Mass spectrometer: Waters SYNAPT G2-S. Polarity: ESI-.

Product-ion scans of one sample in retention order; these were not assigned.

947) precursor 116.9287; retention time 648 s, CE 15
```
- 62.6270 / 26
- 69.6355 / 100
- 83.9305 / 23
- 97.4058 / 38
- 100.9255 / 29
- 116.9281 / 99
```

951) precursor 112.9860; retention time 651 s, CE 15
```
- 57.0619 / 58
- 67.0314 / 96
- 91.9309 / 31
- 95.9068 / 50
- 99.9251 / 98
- 107.0109 / 100
```

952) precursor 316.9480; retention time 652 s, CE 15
```
- 84.9807 / 40
- 92.9024 / 44
- 99.9271 / 65
- 112.9856 / 60
- 116.9274 / 46
- 140.9406 / 83
- 193.0678 / 56
- 206.9026 / 100
- 298.8336 / 27
```

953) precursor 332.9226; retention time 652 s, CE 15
```
- 75.0094 / 16
- 112.9851 / 100
- 116.9291 / 29
- 139.0010 / 21
- 141.0923 / 27
- 166.9951 / 14
- 205.0558 / 25
- 209.0825 / 24
- 220.1448 / 19
- 265.0494 / 19
- 265.1456 / 42
- 266.0578 / 19
- 298.8383 / 14
- 314.0250 / 14
- 316.8384 / 24
```

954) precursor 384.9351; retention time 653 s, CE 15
```
- 112.9861 / 100
- 142.9237 / 15
- 184.0148 / 35
- 204.9049 / 21
- 252.1325 / 31
- 270.1057 / 38
- 295.0650 / 15
```

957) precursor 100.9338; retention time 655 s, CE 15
```
- 51.4878 / 60
- 55.6727 / 39
- 63.2703 / 26
- 65.4393 / 26
- 65.7014 / 28
- 70.6535 / 40
- 75.9665 / 56
- 79.4778 / 100
- 82.3731 / 65
- 83.1305 / 56
- 83.9311 / 25
- 89.6978 / 35
- 92.4729 / 29
- 95.8247 / 37
```

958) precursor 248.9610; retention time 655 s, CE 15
```
- 194.0594 / 43
- 207.9953 / 74
- 221.5408 / 100
```

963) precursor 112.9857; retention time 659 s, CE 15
```
- 51.0157 / 35
- 55.0406 / 60
- 63.9584 / 91
- 84.0592 / 100
- 99.9260 / 42
- 100.8917 / 42
```

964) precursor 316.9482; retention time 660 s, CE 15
```
- 54.9807 / 55
- 112.9857 / 62
- 112.9995 / 25
- 166.0395 / 97
- 184.0535 / 25
- 207.0593 / 100
- 293.1126 / 27
```

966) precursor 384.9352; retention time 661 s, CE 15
```
- 100.9348 / 40
- 112.9858 / 40
- 116.9273 / 69
- 142.9095 / 100
- 164.0762 / 32
- 221.0029 / 26
- 226.0886 / 32
- 230.0193 / 23
- 237.2229 / 43
- 242.9579 / 32
- 252.1309 / 45
- 258.8417 / 25
- 311.1653 / 46
- 366.1770 / 40
```

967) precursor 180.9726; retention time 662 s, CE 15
```
- 110.2829 / 100
- 119.0512 / 56
- 140.9387 / 35
- 165.0409 / 51
```

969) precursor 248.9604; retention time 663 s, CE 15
```
- 64.9451 / 23
- 72.0177 / 30
- 78.8717 / 25
- 95.8811 / 25
- 100.9318 / 39
- 109.8635 / 47
- 112.9858 / 30
- 115.8358 / 23
- 122.8836 / 73
- 152.9248 / 33
- 160.9742 / 100
- 165.8345 / 25
- 167.0337 / 30
- 215.9664 / 55
- 221.8871 / 27
- 232.9420 / 36
- 245.9642 / 55
```

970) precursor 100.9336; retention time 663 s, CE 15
```
- 60.5460 / 56
- 83.9317 / 47
- 91.3135 / 59
- 100.9330 / 100
```

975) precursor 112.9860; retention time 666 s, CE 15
```
- 54.8917 / 50
- 59.9935 / 36
- 67.9852 / 22
- 73.9153 / 20
- 74.9576 / 23
- 76.0751 / 100
- 96.8636 / 58
- 97.0858 / 17
- 99.9261 / 59
- 100.9348 / 70
- 101.9453 / 70
```

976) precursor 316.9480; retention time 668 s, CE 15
```
- 112.9865 / 100
- 116.9295 / 52
- 286.0342 / 19
```

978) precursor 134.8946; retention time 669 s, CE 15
```
- 99.9228 / 100
- 100.9271 / 76
- 134.8960 / 90
```

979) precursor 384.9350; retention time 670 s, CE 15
```
- 89.0235 / 20
- 96.0205 / 23
- 112.9864 / 100
- 115.0395 / 43
- 116.9294 / 24
- 134.1101 / 49
- 164.0397 / 27
- 180.0330 / 32
- 249.1497 / 20
- 319.1935 / 29
- 340.8712 / 35
- 341.1068 / 23
- 369.7654 / 29
```

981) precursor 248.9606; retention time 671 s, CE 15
```
- 51.9406 / 57
- 64.0784 / 49
- 73.0932 / 43
- 93.9072 / 80
- 107.0518 / 100
- 127.1344 / 69
- 129.9801 / 57
- 137.1764 / 49
- 156.1223 / 43
- 170.8915 / 63
- 184.0171 / 63
- 188.8525 / 71
- 196.9772 / 57
- 203.2590 / 54
- 221.2399 / 40
- 221.9867 / 51
- 233.0126 / 80
- 238.7896 / 46
- 243.9606 / 89
```

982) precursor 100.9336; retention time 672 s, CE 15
```
- 83.9300 / 25
- 92.8604 / 33
- 100.9343 / 100
```

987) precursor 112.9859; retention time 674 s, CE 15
```
- 59.9631 / 27
- 64.9261 / 27
- 70.0869 / 100
- 81.8853 / 31
- 97.9320 / 48
- 99.9227 / 29
- 99.9282 / 32
```

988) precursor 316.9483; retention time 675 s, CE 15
```
- 112.9856 / 100
- 116.9270 / 25
- 134.8987 / 62
- 136.8939 / 48
- 170.7926 / 27
```

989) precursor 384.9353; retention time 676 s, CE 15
```
- 99.9287 / 43
- 101.0623 / 68
- 102.0559 / 92
- 112.9858 / 92
- 113.9900 / 57
- 115.9939 / 56
- 137.0602 / 68
- 150.0312 / 41
- 166.0102 / 89
- 177.2119 / 100
- 185.0231 / 49
- 275.0944 / 49
- 287.0345 / 57
- 303.0983 / 57
- 326.1012 / 73
```

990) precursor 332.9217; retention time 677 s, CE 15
```
- 112.9875 / 60
- 116.9264 / 81
- 116.9301 / 25
- 143.8993 / 40
- 207.1036 / 33
- 223.1772 / 91
- 266.0511 / 79
- 281.0614 / 84
- 297.9524 / 63
- 318.8417 / 100
```

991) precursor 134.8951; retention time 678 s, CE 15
```
- 106.5783 / 30
- 134.8962 / 100
```

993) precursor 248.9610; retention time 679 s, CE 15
```
- 53.9977 / 63
- 59.8920 / 58
- 64.0716 / 46
- 82.0892 / 49
- 83.0264 / 37
- 98.0490 / 78
- 107.0166 / 44
- 108.0410 / 37
- 123.8417 / 34
- 123.9499 / 76
- 126.8413 / 39
- 127.9639 / 51
- 142.0730 / 71
- 151.0065 / 44
- 151.9657 / 39
- 155.0105 / 51
- 155.2020 / 78
- 161.0610 / 100
- 199.1513 / 83
- 205.2358 / 44
- 216.0017 / 51
- 240.7452 / 39
- 244.1175 / 51
- 244.8594 / 66
```

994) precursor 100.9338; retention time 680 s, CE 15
```
- 66.2455 / 100
```

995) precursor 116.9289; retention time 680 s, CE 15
```
- 99.9255 / 96
- 116.9282 / 100
```

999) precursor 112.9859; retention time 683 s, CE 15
```
- 59.9292 / 100
- 61.9532 / 79
- 75.9820 / 64
- 88.1163 / 91
- 91.0762 / 44
- 97.9298 / 71
- 99.9271 / 82
```

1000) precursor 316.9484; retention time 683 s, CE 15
```
- 52.9844 / 27
- 95.0108 / 44
- 112.9845 / 100
- 174.1001 / 27
- 198.9985 / 88
- 201.9279 / 37
- 203.9730 / 25
- 207.1521 / 47
- 217.0202 / 29
```

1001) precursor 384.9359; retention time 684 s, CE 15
```
- 112.9847 / 100
- 116.9278 / 21
- 144.9226 / 33
- 181.0464 / 34
- 237.0562 / 27
- 242.9905 / 23
- 255.1823 / 26
- 258.0102 / 32
- 276.0707 / 32
- 285.0648 / 27
```

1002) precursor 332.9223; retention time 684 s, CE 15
```
- 102.9334 / 49
- 116.9302 / 73
- 131.0379 / 100
- 197.1034 / 65
- 265.1495 / 86
- 276.0880 / 54
```

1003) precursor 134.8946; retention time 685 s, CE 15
```
- 51.2825 / 29
- 85.7951 / 100
- 99.9232 / 43
- 108.0197 / 56
- 134.8972 / 75
```

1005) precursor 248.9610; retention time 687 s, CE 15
```
- 66.0786 / 56
- 71.0325 / 81
- 76.9692 / 100
- 83.9300 / 52
- 87.9476 / 56
- 99.9237 / 50
- 101.9212 / 83
- 110.8471 / 72
- 118.1339 / 61
- 120.0195 / 53
- 171.1888 / 89
- 200.0493 / 44
- 210.2695 / 81
- 229.1575 / 61
```

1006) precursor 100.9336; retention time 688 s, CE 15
```
- 99.9288 / 100
- 100.9326 / 73
```

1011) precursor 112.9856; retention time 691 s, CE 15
```
- 50.0749 / 35
- 67.9806 / 26
- 75.0294 / 76
- 80.9236 / 100
- 85.9432 / 31
- 85.9630 / 28
- 91.8898 / 56
- 95.8748 / 28
```

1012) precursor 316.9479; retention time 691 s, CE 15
```
- 141.0903 / 19
- 180.2001 / 21
- 206.9013 / 19
- 218.9739 / 52
- 250.0804 / 100
- 251.1973 / 27
```

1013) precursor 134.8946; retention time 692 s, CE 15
```
- 99.9270 / 100
- 134.8919 / 94
- 134.8981 / 88
```

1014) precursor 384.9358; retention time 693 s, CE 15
```
- 112.9835 / 48
- 116.9305 / 100
- 120.9931 / 100
- 149.0571 / 73
- 154.9459 / 55
- 173.0377 / 91
- 181.0495 / 91
- 185.0085 / 45
- 226.0262 / 45
- 230.8827 / 45
- 339.2019 / 58
- 356.1486 / 73
```

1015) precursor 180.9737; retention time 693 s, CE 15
```
- 115.1372 / 93
- 130.2746 / 100
- 153.6718 / 100
```

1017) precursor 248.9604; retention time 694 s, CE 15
```
- 58.0624 / 41
- 72.9841 / 84
- 78.9759 / 79
- 125.0774 / 38
- 126.9513 / 41
- 128.9232 / 51
- 128.9956 / 38
- 135.0710 / 100
- 135.1384 / 85
- 138.9400 / 100
- 191.0016 / 54
- 194.8626 / 46
- 213.9757 / 49
- 224.7704 / 56
```

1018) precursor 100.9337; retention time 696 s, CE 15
```
- 83.9320 / 78
- 93.4347 / 56
- 100.9348 / 100
```

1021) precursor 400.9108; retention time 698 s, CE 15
```
- 112.9855 / 100
- 114.9319 / 15
- 116.9291 / 12
- 126.9378 / 10
- 156.9225 / 12
- 183.1027 / 16
- 218.9985 / 20
- 299.0751 / 12
```

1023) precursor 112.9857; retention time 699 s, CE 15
```
- 66.9127 / 46
- 67.0365 / 58
- 71.0307 / 49
- 77.9999 / 95
- 78.0661 / 52
- 93.9460 / 80
- 99.9228 / 26
- 99.9267 / 100
```

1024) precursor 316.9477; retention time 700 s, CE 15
```
- 120.0244 / 100
- 150.0181 / 44
- 304.0417 / 37
- 305.0521 / 34
```

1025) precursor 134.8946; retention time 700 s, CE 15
```
- 82.8932 / 100
```

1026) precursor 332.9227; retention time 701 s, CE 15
```
- 100.9340 / 54
- 112.9857 / 93
- 136.0127 / 100
- 138.9087 / 54
- 185.0839 / 71
- 204.9903 / 68
- 246.1440 / 82
- 265.0553 / 89
- 265.0970 / 54
```

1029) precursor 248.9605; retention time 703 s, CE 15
```
- 60.0531 / 29
- 77.0415 / 59
- 77.8888 / 29
- 85.8875 / 55
- 86.8730 / 31
- 97.9990 / 31
- 100.9352 / 29
- 113.0276 / 35
- 114.0931 / 33
- 115.0539 / 35
- 122.1095 / 100
- 143.1581 / 29
- 147.9660 / 31
- 159.8938 / 29
- 163.1913 / 37
- 169.1515 / 65
- 170.1322 / 49
- 174.1253 / 55
- 185.0429 / 29
- 192.9577 / 43
- 196.9518 / 67
- 196.9940 / 37
- 214.2605 / 71
- 222.0583 / 39
- 235.0932 / 77
- 236.0681 / 45
- 238.1050 / 49
- 246.8997 / 37
```

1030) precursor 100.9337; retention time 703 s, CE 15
```
- 94.8403 / 82
- 100.9309 / 100
```

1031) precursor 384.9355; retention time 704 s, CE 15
```
- 58.0798 / 83
- 112.9882 / 72
- 141.9392 / 27
- 167.0329 / 100
- 167.0481 / 47
- 191.9545 / 37
- 197.0247 / 26
- 198.1140 / 25
- 255.2349 / 34
- 318.2523 / 34
- 319.1932 / 27
- 329.1913 / 30
- 342.0224 / 44
```

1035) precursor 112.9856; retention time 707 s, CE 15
```
- 61.9489 / 67
- 62.0406 / 95
- 71.0281 / 90
- 99.9275 / 100
```

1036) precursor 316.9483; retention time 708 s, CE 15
```
- 112.9862 / 100
- 138.9465 / 9
- 196.0869 / 11
- 215.0573 / 14
```
